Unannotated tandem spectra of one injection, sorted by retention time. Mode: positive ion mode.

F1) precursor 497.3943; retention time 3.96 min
[
59.0673 = 1914
381.2843 = 1459
389.8185 = 1968
414.2594 = 507
415.2767 = 6601
497.3879 = 9999
]

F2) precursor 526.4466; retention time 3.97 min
[
88.1126 = 2888
327.2065 = 3711
340.8885 = 271
413.2659 = 1042
509.1570 = 992
509.1936 = 2644
509.3051 = 661
526.4437 = 9999
]

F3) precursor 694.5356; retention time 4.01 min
[
579.5344 = 9999
677.5070 = 1159
694.5364 = 2768
]

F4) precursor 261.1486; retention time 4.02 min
[
59.0657 = 632
70.0666 = 689
98.9769 = 9999
99.9827 = 1645
139.0017 = 1940
139.9978 = 2920
159.0378 = 4669
159.9974 = 2081
160.0401 = 7284
200.0192 = 2328
200.0641 = 3492
201.0530 = 3500
]

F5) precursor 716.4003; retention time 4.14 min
[
119.0844 = 5247
199.1120 = 890
203.0929 = 898
219.0901 = 583
431.2313 = 6053
497.1995 = 3515
527.1866 = 723
536.1736 = 1460
539.2746 = 2196
563.2833 = 2804
563.2996 = 935
565.2757 = 937
565.2966 = 9550
609.2522 = 3112
656.1304 = 3228
656.2100 = 3228
699.3615 = 7085
699.3965 = 9999
699.4896 = 5000
]

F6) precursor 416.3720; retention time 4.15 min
[
88.1148 = 3540
119.0851 = 882
199.0771 = 380
337.3044 = 495
357.2589 = 2037
399.2517 = 2693
399.3240 = 9999
399.3441 = 2153
416.3765 = 4672
]

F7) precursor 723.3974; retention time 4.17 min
[
59.0676 = 428
663.3695 = 307
682.2172 = 467
723.3937 = 9999
]

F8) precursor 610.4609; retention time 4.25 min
[
145.0987 = 1070
147.0623 = 440
173.1305 = 572
197.1332 = 916
221.0889 = 1159
266.9944 = 622
267.0054 = 415
281.0340 = 365
295.2009 = 654
355.0671 = 5020
355.0927 = 478
361.2622 = 413
374.2535 = 1122
400.9779 = 508
427.2900 = 525
427.3054 = 599
463.2673 = 624
485.3542 = 319
537.2130 = 1386
548.2576 = 849
550.1893 = 680
550.2440 = 510
550.3300 = 510
565.4042 = 9999
565.4380 = 603
593.2462 = 662
593.2766 = 8787
610.4603 = 5686
]

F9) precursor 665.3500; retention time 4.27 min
[
119.0909 = 1131
133.0637 = 797
207.1222 = 221
237.1644 = 2778
261.1158 = 248
278.9203 = 769
279.1172 = 1283
309.2868 = 810
358.1210 = 581
411.1798 = 934
429.1899 = 636
665.3419 = 9999
]

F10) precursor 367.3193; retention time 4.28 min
[
88.1068 = 112
88.1151 = 784
114.9554 = 64
143.0906 = 214
202.0594 = 254
279.0944 = 399
280.0900 = 1122
280.1050 = 299
367.3192 = 9999
]

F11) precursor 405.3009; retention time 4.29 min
[
57.0728 = 594
71.0886 = 1750
85.0967 = 543
113.1313 = 478
127.1467 = 727
149.0219 = 3698
194.9280 = 784
227.0301 = 507
238.9212 = 304
261.1454 = 1269
279.1692 = 750
300.9285 = 389
300.9652 = 389
304.1936 = 2350
322.2235 = 806
344.9519 = 626
364.0832 = 1071
405.3049 = 9999
]

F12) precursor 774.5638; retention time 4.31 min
[
184.0739 = 2422
756.5527 = 6181
774.5576 = 9999
]

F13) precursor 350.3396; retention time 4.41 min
[
88.1147 = 344
113.0649 = 975
151.0967 = 1127
207.0951 = 1055
254.9969 = 878
267.1602 = 899
350.3412 = 9999
]

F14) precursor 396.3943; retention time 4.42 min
[
59.0637 = 8324
338.3442 = 1662
396.3921 = 9999
]

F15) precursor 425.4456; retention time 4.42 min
[
88.1140 = 9999
203.1101 = 431
240.1517 = 312
407.3841 = 407
425.4435 = 5272
]

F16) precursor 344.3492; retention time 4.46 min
[
98.9856 = 936
152.0602 = 373
174.9923 = 493
215.0247 = 709
251.0026 = 722
251.0468 = 430
327.0079 = 1910
327.0781 = 9999
327.1129 = 395
327.2012 = 627
344.3498 = 1500
]

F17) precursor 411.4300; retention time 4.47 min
[
67.0569 = 1102
74.1001 = 982
81.0731 = 790
88.1139 = 330
97.1079 = 432
109.1030 = 9999
127.1115 = 1881
151.0761 = 899
192.1061 = 365
267.2638 = 957
293.0560 = 601
351.2497 = 1646
393.2951 = 522
393.3469 = 348
393.3743 = 3600
]

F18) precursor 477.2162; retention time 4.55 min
[
147.1154 = 359
213.1608 = 384
215.1427 = 1026
223.0517 = 2018
243.1724 = 417
271.2050 = 1597
279.1147 = 2600
305.0350 = 1273
335.1766 = 4650
361.0967 = 3608
417.1576 = 9999
477.2114 = 1072
]

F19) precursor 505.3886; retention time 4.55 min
[
85.1061 = 274
131.0894 = 905
137.0606 = 116
151.0722 = 486
179.1044 = 265
193.0476 = 137
207.1405 = 142
335.1808 = 362
361.0961 = 1221
375.2916 = 191
385.3377 = 582
399.3606 = 1843
403.3562 = 1389
417.1544 = 2893
417.3832 = 2087
445.3721 = 1738
505.3911 = 9999
]

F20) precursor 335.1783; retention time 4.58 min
[
57.0787 = 1253
149.0230 = 506
193.0382 = 577
213.1622 = 605
215.1440 = 2435
223.0536 = 1859
243.1801 = 4205
256.9706 = 1995
271.2046 = 9999
279.1147 = 2080
283.1430 = 1396
]

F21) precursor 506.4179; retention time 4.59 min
[
88.1089 = 629
88.1145 = 4879
147.0181 = 3388
147.1167 = 407
321.0241 = 3005
377.0846 = 8248
377.1880 = 2604
418.3677 = 1372
423.2172 = 1380
433.1578 = 9999
433.2525 = 2791
489.2122 = 4943
489.4100 = 742
]

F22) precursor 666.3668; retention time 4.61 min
[
509.1867 = 1152
565.2469 = 735
621.3104 = 9789
666.3682 = 9999
]

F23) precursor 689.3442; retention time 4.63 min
[
69.0478 = 1223
581.2283 = 242
621.3184 = 417
628.3214 = 629
629.2944 = 189
629.3282 = 1133
689.3475 = 9999
]

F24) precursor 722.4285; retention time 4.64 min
[
102.1291 = 1760
509.1861 = 655
565.2458 = 532
621.3102 = 9174
722.4237 = 9999
]

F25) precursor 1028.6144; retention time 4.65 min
[
509.1833 = 551
565.2477 = 939
621.3110 = 9999
638.3374 = 3513
1028.6077 = 1114
]

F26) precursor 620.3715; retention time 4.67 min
[
272.9438 = 2236
415.1469 = 2759
509.1860 = 4963
565.2532 = 9999
605.2798 = 833
]

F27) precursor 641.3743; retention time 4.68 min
[
455.1282 = 367
511.1882 = 948
512.1937 = 1427
567.2505 = 440
568.2559 = 1300
623.3126 = 598
624.3188 = 9999
]

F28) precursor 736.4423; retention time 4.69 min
[
115.0811 = 174
116.1113 = 533
116.1439 = 3559
509.1980 = 244
621.2977 = 336
621.3182 = 336
623.3196 = 1168
736.4372 = 9999
]

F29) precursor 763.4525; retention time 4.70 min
[
143.0821 = 671
143.1180 = 2435
143.1551 = 9999
312.2646 = 669
337.2768 = 695
338.2867 = 504
643.2828 = 1439
643.3069 = 1092
703.2888 = 2578
703.3297 = 519
719.2806 = 1470
721.3071 = 526
722.2437 = 421
722.2759 = 316
746.5045 = 428
763.4492 = 2795
]

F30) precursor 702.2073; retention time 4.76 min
[
73.0484 = 198
147.0678 = 209
184.0715 = 539
207.0314 = 486
221.0825 = 197
223.0639 = 801
266.9984 = 1200
268.9821 = 141
281.0504 = 1632
297.0851 = 901
315.0948 = 599
324.9847 = 167
341.0178 = 2408
355.0706 = 4628
371.1019 = 4362
429.0907 = 3195
445.1171 = 3100
463.1248 = 157
463.1452 = 142
643.2817 = 302
644.3000 = 908
667.1804 = 1351
685.1868 = 450
702.2116 = 9999
]

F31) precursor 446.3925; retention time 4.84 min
[
137.0584 = 806
137.1047 = 537
162.1012 = 438
165.0905 = 9999
176.1138 = 913
190.1333 = 474
204.1102 = 656
221.1402 = 512
292.2373 = 980
333.2826 = 1047
348.2563 = 642
386.3651 = 3606
400.3490 = 689
400.3649 = 1327
404.3699 = 692
418.3667 = 2161
428.3637 = 1187
429.3749 = 7164
]

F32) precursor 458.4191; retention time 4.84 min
[
100.1119 = 133
156.1355 = 333
174.1460 = 527
325.3098 = 1564
399.2371 = 160
440.4199 = 335
458.4217 = 9999
]

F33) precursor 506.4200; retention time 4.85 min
[
85.0998 = 576
88.0777 = 782
88.1140 = 7238
137.0618 = 2684
152.0792 = 386
165.0952 = 535
175.1116 = 552
222.1509 = 310
264.2055 = 1355
277.1841 = 1041
291.1972 = 1067
292.2024 = 356
319.2529 = 372
348.2615 = 1167
386.3471 = 1229
400.3654 = 625
404.3623 = 4191
418.3589 = 1917
418.3723 = 2284
418.3924 = 1704
446.3735 = 9999
]

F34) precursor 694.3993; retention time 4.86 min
[
74.0978 = 1034
479.3705 = 86
579.5384 = 1211
677.4387 = 86
677.4937 = 206
694.3976 = 9999
]

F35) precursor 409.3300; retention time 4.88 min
[
149.0236 = 9999
150.0276 = 1786
151.0770 = 1792
163.0731 = 620
168.0379 = 1889
191.1077 = 672
205.1309 = 2088
217.0623 = 2148
265.1803 = 2373
392.2957 = 8663
]

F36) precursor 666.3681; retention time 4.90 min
[
335.1764 = 487
433.1555 = 355
453.1245 = 419
509.1830 = 1340
565.2564 = 859
621.3105 = 8422
666.3695 = 9999
]

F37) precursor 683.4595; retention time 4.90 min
[
59.0644 = 554
280.1127 = 55
494.4102 = 109
510.2063 = 74
566.2488 = 234
621.3120 = 245
622.3168 = 327
623.3179 = 1695
623.3682 = 82
666.3415 = 254
683.4647 = 9999
]

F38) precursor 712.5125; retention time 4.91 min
[
88.1182 = 542
291.1924 = 197
365.2253 = 221
712.5142 = 9999
]

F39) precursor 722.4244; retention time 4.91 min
[
60.0914 = 67
100.1120 = 130
101.1108 = 87
102.1296 = 2005
335.1726 = 79
549.0306 = 305
621.2827 = 325
621.3087 = 1893
722.4246 = 9999
]

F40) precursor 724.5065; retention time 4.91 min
[
102.1273 = 578
103.0888 = 314
583.5042 = 448
621.3096 = 693
623.3066 = 463
683.2351 = 9999
724.5018 = 3369
]

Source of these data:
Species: Homo sapiens
Time: 7 days
Method: positive ion mode
Dose: 1 uM
Material: white adipose tissue
Data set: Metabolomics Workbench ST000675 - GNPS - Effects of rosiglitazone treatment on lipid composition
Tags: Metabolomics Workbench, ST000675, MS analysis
